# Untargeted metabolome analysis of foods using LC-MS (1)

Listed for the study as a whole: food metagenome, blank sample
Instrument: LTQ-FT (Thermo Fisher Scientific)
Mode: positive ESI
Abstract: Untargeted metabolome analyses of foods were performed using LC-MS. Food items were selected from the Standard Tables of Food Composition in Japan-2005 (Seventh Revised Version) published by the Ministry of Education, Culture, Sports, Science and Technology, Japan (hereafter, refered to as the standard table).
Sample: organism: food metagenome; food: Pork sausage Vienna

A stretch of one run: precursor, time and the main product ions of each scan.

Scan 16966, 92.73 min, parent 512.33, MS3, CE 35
484.393:999 427.261:659 399.173:356 390.281:265 494.264:185 359.049:163 260.068:145 305.234:140 385.240:131 381.247:128 409.232:122 338.053:92 345.993:78 336.090:72 364.296:72 468.215:61 371.027:58 211.087:55 349.497:49 362.279:39 229.889:39 429.296:38

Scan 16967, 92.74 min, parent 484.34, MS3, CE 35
362.178:999 345.195:580 371.195:555 355.183:415 401.263:179 336.126:94 211.205:90 277.150:82 466.195:71 225.305:52 329.079:49

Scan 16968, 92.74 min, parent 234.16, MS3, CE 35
135.071:999 160.965:54 132.933:46 74.058:34

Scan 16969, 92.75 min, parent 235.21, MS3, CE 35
136.111:999 135.092:768 162.064:201 160.966:55 107.988:55 106.991:44 216.891:34

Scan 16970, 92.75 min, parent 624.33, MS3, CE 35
539.327:999 538.218:301 312.226:159 453.966:111 313.234:78 511.432:58 521.294:58 294.212:55 226.917:43 435.511:39 305.600:33 497.339:32 510.117:32 426.047:31 540.253:31

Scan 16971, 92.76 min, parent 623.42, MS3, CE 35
538.340:999 331.347:186 510.158:131 476.197:100 384.401:93 539.456:83 227.037:78 473.253:61 287.254:39 312.260:34 501.344:32

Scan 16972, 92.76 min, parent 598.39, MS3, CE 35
513.292:999 313.285:229 512.565:228 485.278:205 227.007:194 339.289:170 400.145:148 312.419:136 484.573:122 253.173:114 286.194:87 580.384:65 287.260:64 260.358:62 399.027:59 261.266:53 527.087:51 200.089:49 450.633:44 476.500:42 371.809:42 394.045:38

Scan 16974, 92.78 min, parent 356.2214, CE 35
235.175:999 256.121:944 234.249:845 255.162:496 135.010:468 284.168:407 216.156:350 215.067:298 136.003:253 283.093:226 258.158:163 257.134:161 266.226:81 148.880:62 254.190:50 265.177:50 228.174:39 188.957:34

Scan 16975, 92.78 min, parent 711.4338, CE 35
598.210:999 255.176:113 692.339:101 537.637:81 693.576:69 385.975:57 426.703:43 500.231:40 313.169:35 309.312:35

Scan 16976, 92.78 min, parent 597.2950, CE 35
512.212:999 484.351:274 312.179:200 286.262:133 260.101:80 227.094:57 399.237:46 338.170:43 427.146:40 579.449:38 390.326:36 364.307:36 514.291:33

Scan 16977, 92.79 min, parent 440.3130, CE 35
422.245:999 397.238:277 421.469:153

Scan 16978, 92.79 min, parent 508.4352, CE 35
490.348:999 329.361:299 175.139:288 367.354:230 255.098:229 163.109:225 291.216:164 217.146:162 191.046:158 339.172:148 251.264:139 353.434:128 248.962:109 181.036:101 283.141:95 277.724:95 491.093:93 438.300:92 219.183:92 206.858:92 476.174:89 195.141:85

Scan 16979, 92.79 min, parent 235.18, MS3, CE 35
136.044:999 135.103:540 134.239:84 162.059:58 206.972:43 88.250:34

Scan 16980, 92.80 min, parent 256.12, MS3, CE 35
228.098:999 174.067:784 133.008:675 184.971:401 227.049:380 134.200:373 214.294:329 200.331:248 173.011:244 187.193:210 226.437:204 188.319:197 134.879:180 135.901:176 186.066:170 189.886:121 90.792:95 162.056:81 161.164:79 189.052:61 198.182:41

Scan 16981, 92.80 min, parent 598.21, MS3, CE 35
512.277:999 513.389:432 484.379:317 312.215:312 286.272:226 427.246:121 399.174:115 313.205:94 260.229:88 338.288:75 423.420:66 580.414:64 226.972:64 485.295:48 390.371:40 277.185:36 383.118:35 339.255:33 287.161:33 261.257:31 482.442:31 400.251:31

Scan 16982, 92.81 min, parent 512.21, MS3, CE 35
399.283:999 484.306:972 427.200:950 260.217:353 364.162:350 493.763:174 305.177:167 336.293:155 390.299:145 338.230:142 371.242:141 348.344:125 381.286:121 385.292:116 401.258:114 166.196:112 383.309:100 227.031:98 346.190:97 200.969:84 468.037:79 411.320:62

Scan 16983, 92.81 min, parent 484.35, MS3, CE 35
399.191:999 371.238:834 184.997:328 401.220:315 249.284:226 281.279:180 182.744:148 334.332:141 279.030:141 362.414:95 336.122:71 210.901:66 357.134:66 343.335:43

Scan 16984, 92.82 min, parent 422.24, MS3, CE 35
379.247:999 267.296:76 268.242:72 111.110:57 172.405:48 309.421:39

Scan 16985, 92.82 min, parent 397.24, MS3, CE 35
299.103:999 155.021:100 127.035:98 263.433:44

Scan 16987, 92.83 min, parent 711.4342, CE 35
597.193:999 598.332:967 356.196:212 286.205:74 312.225:73

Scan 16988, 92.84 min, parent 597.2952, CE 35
512.320:999 312.192:183 484.269:165 286.263:99 427.119:97 226.994:82 579.431:45 201.111:44 399.341:37 338.180:36 364.317:36 260.156:35 514.160:34

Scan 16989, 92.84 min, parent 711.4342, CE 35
599.396:999 598.279:859 597.372:233 356.265:142 357.234:129 286.138:80 401.228:76 312.389:75 313.344:64 676.476:42 694.276:40 287.187:39 359.711:38 614.012:36 414.727:31 650.816:31

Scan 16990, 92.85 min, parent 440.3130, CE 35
422.163:999 397.236:291 379.444:30

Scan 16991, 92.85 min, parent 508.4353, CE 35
490.435:999 329.350:269 339.367:269 255.163:182 148.889:164 183.959:163 177.143:162 189.180:160 311.298:159 268.957:124 309.228:121 247.053:119 227.166:118 323.017:109 265.131:108 245.101:99 283.267:94 325.172:87 351.330:87 253.245:86 241.199:82 436.362:78

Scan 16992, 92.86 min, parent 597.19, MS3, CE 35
512.339:999 484.402:230 286.180:179 312.240:149 227.076:116 338.262:105 260.180:79 427.071:50 423.392:46 277.104:31

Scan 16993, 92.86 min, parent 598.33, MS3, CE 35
513.178:999 512.317:902 313.142:433 286.012:277 484.306:247 228.235:183 485.388:161 312.251:133 259.987:132 299.360:97 170.878:95 227.333:80 400.269:75 287.238:71 427.172:67 429.294:63 339.444:53 201.020:52 364.979:49 336.656:49 241.727:47 284.293:45

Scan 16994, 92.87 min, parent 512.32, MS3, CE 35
484.337:999 427.189:984 399.262:523 364.428:197 390.194:190 494.344:139 371.372:133 165.973:123 359.195:122 383.125:117 409.235:111 192.097:91 304.841:84 362.279:81 411.333:76 277.073:62 237.044:59 385.106:55 345.403:50 470.173:48 285.237:47 336.209:38

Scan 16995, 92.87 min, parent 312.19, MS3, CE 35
226.995:999 160.949:49 229.081:39

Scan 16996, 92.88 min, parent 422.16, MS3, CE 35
379.258:999 267.435:508 404.361:179 366.388:79 411.081:50 386.387:45

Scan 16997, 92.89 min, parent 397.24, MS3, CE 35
299.062:999 135.810:481 117.029:271 225.343:201 173.028:76 298.223:75

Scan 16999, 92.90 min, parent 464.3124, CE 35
446.356:999 292.295:49

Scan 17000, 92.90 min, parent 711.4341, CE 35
598.288:999 599.398:305 356.339:161 597.257:106 313.182:82 513.423:66 312.309:47 287.318:39

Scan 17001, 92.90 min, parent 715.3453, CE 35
427.765:999 599.502:368 680.828:350 697.528:340 685.600:337 641.727:277 598.831:235 415.677:229 414.370:217 653.869:179 313.236:171

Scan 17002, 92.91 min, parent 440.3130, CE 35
422.240:999 397.143:274 421.423:242

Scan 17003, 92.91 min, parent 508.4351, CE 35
490.467:999 473.091:228 415.405:135 330.311:134 353.413:116 226.229:115 358.226:109 398.058:107 237.250:106 193.228:101 189.080:87 157.055:86 279.745:84 311.369:73 367.674:66 315.232:65 429.274:55 167.138:51 277.043:45 491.736:42 433.422:41 253.051:40

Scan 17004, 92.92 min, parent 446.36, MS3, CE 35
292.371:999

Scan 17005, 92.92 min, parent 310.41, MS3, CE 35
292.329:999 114.190:107 124.116:66 127.962:61 208.143:57 228.238:47 95.008:42 266.797:37 239.975:32

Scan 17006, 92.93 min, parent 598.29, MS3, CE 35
513.215:999 450.282:453 485.441:164 400.224:158 313.176:146 559.387:128 458.291:111 339.265:81 423.151:63

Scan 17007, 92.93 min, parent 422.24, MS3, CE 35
379.264:999 267.986:469 267.032:339 380.268:216 366.115:158 286.229:79 181.472:49

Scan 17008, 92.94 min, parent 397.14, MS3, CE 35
299.195:999 225.288:220 255.153:144 169.176:83 173.169:57 379.546:54

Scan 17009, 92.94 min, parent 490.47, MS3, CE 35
431.212:999 274.252:474 405.232:459 301.890:139 265.196:115 467.292:68

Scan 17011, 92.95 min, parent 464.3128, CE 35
446.382:999 310.337:318

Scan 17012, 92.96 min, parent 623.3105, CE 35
538.347:999 312.182:732 227.096:195 510.359:146 453.217:100 338.287:82 286.220:78 199.032:37 397.392:33

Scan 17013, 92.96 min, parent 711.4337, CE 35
598.331:999 599.385:750 597.281:215 356.390:147 313.211:111 659.560:79 357.349:70 693.697:60 668.498:58 559.447:55 514.418:55 625.372:53 286.275:39 584.487:38

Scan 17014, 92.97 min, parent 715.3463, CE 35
696.640:999 602.903:648 499.473:637 507.037:626 607.090:570 338.041:563 426.275:553 679.242:461 601.625:308 630.707:298 705.519:288 601.016:271 519.069:207 585.250:194 254.224:182 676.637:154 491.669:151 582.295:149 419.409:144 430.137:112 404.380:112 368.012:91

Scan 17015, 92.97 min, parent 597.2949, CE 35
512.224:999 513.305:359 312.213:310 227.091:264 286.195:260 484.376:122 201.042:102 313.268:63 427.174:52 287.201:45 485.364:44 338.207:37 228.056:35 261.244:34 494.285:32 364.318:30

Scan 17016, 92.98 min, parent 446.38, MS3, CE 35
292.349:999

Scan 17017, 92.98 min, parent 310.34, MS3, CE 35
292.375:999 110.770:143 228.361:124 108.888:89 94.985:62 114.200:54 251.999:39

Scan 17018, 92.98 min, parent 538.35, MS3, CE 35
453.229:999 425.290:848 510.413:534 520.416:377 411.248:260 409.215:232 407.346:157 265.201:133 390.155:122 468.112:119 303.189:117 416.195:111 435.249:98 364.019:88 289.140:87 397.244:84 437.354:82 385.149:82 331.134:79 235.338:79 398.767:73 227.133:65

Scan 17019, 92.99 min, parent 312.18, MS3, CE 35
227.023:999 111.960:95 164.118:50 229.426:32

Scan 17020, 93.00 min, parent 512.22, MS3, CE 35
427.266:999 484.297:780 399.293:370 373.347:319 251.192:293 364.333:268 390.366:243 345.300:156 305.295:148 239.037:143 358.190:129 494.327:127 166.094:78 351.169:73 485.552:69 192.004:61 359.303:55 371.546:48 173.150:47 468.416:46 369.146:46 401.091:41

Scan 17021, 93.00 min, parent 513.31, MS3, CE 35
428.199:999 485.326:976 384.366:418 400.215:188 251.216:160 167.179:155 358.227:148 192.323:134 344.010:132 166.022:117 378.397:101 240.189:95 174.986:94 411.102:92 228.331:80 496.633:80 185.018:79 364.377:77 410.253:76 391.462:65 287.190:60 310.156:53

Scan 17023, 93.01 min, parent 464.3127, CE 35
446.329:999 292.348:51

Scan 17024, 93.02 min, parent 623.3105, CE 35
312.212:999 538.318:968 227.125:312 453.204:155 510.277:153 416.347:90 338.265:73 425.332:49 475.334:47 364.244:47 501.354:46 286.268:45 390.135:44 305.256:43 496.308:38

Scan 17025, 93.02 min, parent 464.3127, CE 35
447.352:999 446.356:207 310.387:118 293.328:50

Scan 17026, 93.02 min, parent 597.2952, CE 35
512.168:999 312.271:410 513.349:391 286.152:354 227.031:345 201.096:151 484.235:140 287.196:82 427.225:62 313.343:58 228.071:34 364.321:32 199.097:31

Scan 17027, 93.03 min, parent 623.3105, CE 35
312.097:999 538.298:607 313.086:489 227.130:435 539.446:395 416.184:210 511.397:191 454.262:188 510.465:145 393.399:135 321.246:133 435.494:133 326.229:86 501.402:77 303.147:70 496.452:65 475.387:62 471.414:58 331.253:58 228.097:55 417.349:53 584.545:48

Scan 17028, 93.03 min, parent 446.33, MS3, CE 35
292.389:999

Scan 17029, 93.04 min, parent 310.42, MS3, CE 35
292.360:999 266.304:409 114.131:320 228.225:291 214.288:147 109.071:143 99.989:140 208.376:116 93.042:93 95.060:92 98.018:90 135.963:79 142.206:72 122.944:54 121.085:52 180.196:38 109.840:36 254.152:36 128.228:31

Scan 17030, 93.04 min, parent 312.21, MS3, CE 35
227.098:999 155.471:52 161.137:47 85.819:35
